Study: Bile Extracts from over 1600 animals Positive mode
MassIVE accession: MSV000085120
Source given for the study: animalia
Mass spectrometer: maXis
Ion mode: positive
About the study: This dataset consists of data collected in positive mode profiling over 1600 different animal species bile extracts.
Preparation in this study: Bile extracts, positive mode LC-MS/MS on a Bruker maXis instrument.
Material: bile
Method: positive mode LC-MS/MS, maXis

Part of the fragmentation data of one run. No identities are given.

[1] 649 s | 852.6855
- (125.0190,6%)
- (125.1365,5%)
- (158.9679,13%)
- (160.9636,5%)
- (176.0463,7%)
- (185.0426,5%)
- (226.9484,35%)
- (252.2699,6%)
- (369.3421,8%)
- (482.3836,5%)
- (721.5833,6%)
- (850.4489,6%)
- (850.6738,100%)
- (852.6908,94%)

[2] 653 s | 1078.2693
- (158.9647,5%)
- (218.9213,4%)
- (226.9460,40%)
- (227.9539,7%)
- (241.1023,4%)
- (270.9782,6%)
- (285.0092,7%)
- (299.0442,5%)
- (300.0652,5%)
- (355.0679,17%)
- (356.0467,4%)
- (357.0597,7%)
- (358.0819,4%)
- (362.9297,13%)
- (363.0217,6%)
- (371.0385,5%)
- (371.1021,7%)
- (373.0969,6%)
- (375.0936,4%)
- (429.0576,4%)
- (429.1060,4%)
- (430.9163,7%)
- (446.1258,5%)
- (852.6578,4%)
- (868.6852,5%)
- (869.6917,5%)
- (870.6886,7%)
- (1078.2719,100%)

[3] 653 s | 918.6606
- (158.9651,9%)
- (165.0143,4%)
- (216.9342,4%)
- (226.9108,6%)
- (226.9516,29%)
- (270.9670,3%)
- (274.0126,3%)
- (279.0676,3%)
- (416.4038,3%)
- (850.4966,7%)
- (850.5474,13%)
- (850.6764,100%)
- (851.4755,3%)
- (851.6685,56%)
- (852.5751,4%)
- (852.6865,30%)
- (853.6879,6%)
- (854.7134,4%)
- (872.6343,6%)
- (914.1590,3%)
- (915.1888,3%)
- (915.6799,4%)
- (916.1776,6%)

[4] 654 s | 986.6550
- (158.9629,12%)
- (167.0531,4%)
- (226.9520,38%)
- (240.0767,4%)
- (270.9816,7%)
- (294.9342,13%)
- (308.8999,4%)
- (362.9261,10%)
- (372.9112,4%)
- (452.3846,4%)
- (850.6795,100%)
- (851.4866,4%)
- (851.5832,15%)
- (851.6778,49%)
- (852.5496,7%)
- (852.6821,39%)
- (853.6804,17%)
- (982.7664,5%)

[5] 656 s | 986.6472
- (117.0386,3%)
- (158.9655,22%)
- (200.9530,4%)
- (226.9497,54%)
- (227.9542,7%)
- (239.0821,4%)
- (270.9746,3%)
- (294.9178,5%)
- (294.9394,6%)
- (311.0050,3%)
- (312.0515,3%)
- (362.9211,7%)
- (646.5413,4%)
- (850.6721,100%)
- (851.4637,4%)
- (851.5444,13%)
- (851.6901,50%)
- (852.5884,6%)
- (852.6874,22%)
- (853.5615,4%)
- (853.6880,11%)
- (982.7141,5%)
- (983.7427,3%)

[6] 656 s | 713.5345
- (107.0642,5%)
- (216.9218,4%)
- (226.9315,4%)
- (327.2180,12%)
- (347.1846,5%)
- (372.9553,5%)
- (642.5654,10%)
- (643.5650,4%)
- (645.2813,5%)
- (645.4118,9%)
- (645.5413,100%)
- (646.4601,4%)
- (646.5422,60%)
- (647.5502,12%)
- (648.5624,6%)
- (652.2891,4%)
- (711.5164,4%)

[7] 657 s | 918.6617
- (158.9664,20%)
- (226.9511,73%)
- (228.9617,2%)
- (294.9394,6%)
- (645.4941,3%)
- (850.3610,4%)
- (850.5234,13%)
- (850.6738,100%)
- (851.4329,2%)
- (851.4971,2%)
- (851.5605,7%)
- (851.6775,52%)
- (852.3798,2%)
- (852.5500,3%)
- (852.6787,18%)
- (853.6155,3%)
- (853.6898,7%)
- (915.1278,2%)
- (916.7318,2%)

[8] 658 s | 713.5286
- (158.9685,6%)
- (209.0514,3%)
- (226.9501,9%)
- (270.9615,3%)
- (327.2280,4%)
- (329.2443,5%)
- (347.1739,3%)
- (431.4459,3%)
- (642.5781,6%)
- (644.5897,4%)
- (645.3515,3%)
- (645.3945,6%)
- (645.5385,100%)
- (646.4113,5%)
- (646.5504,32%)
- (647.5381,11%)
- (648.5540,3%)
- (711.4163,3%)
- (711.5468,3%)
- (711.6493,3%)

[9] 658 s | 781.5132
- (158.9621,7%)
- (226.9460,6%)
- (411.2600,5%)
- (447.3439,5%)
- (462.2600,5%)
- (642.5866,6%)
- (644.6086,6%)
- (645.3282,7%)
- (645.4249,11%)
- (645.4676,21%)
- (645.5407,100%)
- (646.4432,9%)
- (646.5483,54%)
- (647.4846,8%)
- (647.5521,8%)
- (648.5555,6%)
- (723.5132,5%)

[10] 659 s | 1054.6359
- (135.0058,5%)
- (158.9587,13%)
- (216.9037,4%)
- (226.9518,100%)
- (228.9501,4%)
- (244.9548,4%)
- (294.9396,18%)
- (298.8921,4%)
- (362.9171,16%)
- (430.9033,7%)
- (850.5322,9%)
- (850.6755,71%)
- (851.5886,11%)
- (851.6801,52%)
- (852.6001,5%)
- (852.6548,12%)
- (852.6909,12%)
- (872.6471,20%)

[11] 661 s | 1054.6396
- (158.9689,15%)
- (226.8916,5%)
- (226.9515,76%)
- (227.9715,6%)
- (246.9801,5%)
- (270.9777,6%)
- (294.8981,5%)
- (294.9353,13%)
- (308.8992,5%)
- (312.0543,5%)
- (362.9182,15%)
- (411.8450,5%)
- (430.9102,12%)
- (850.5140,11%)
- (850.6737,100%)
- (851.1980,7%)
- (851.5072,6%)
- (851.6733,39%)
- (852.6778,26%)
- (853.6830,6%)
- (872.5927,11%)
- (872.6772,15%)
- (873.5706,7%)
- (873.6551,7%)

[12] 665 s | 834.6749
- (147.9933,4%)
- (158.9641,20%)
- (226.9504,62%)
- (265.2787,4%)
- (294.9443,4%)
- (329.2289,4%)
- (362.9346,10%)
- (430.9078,19%)
- (630.5574,4%)
- (652.5332,5%)
- (763.1980,6%)
- (764.1838,6%)
- (765.1642,4%)
- (767.1570,6%)
- (834.6846,100%)
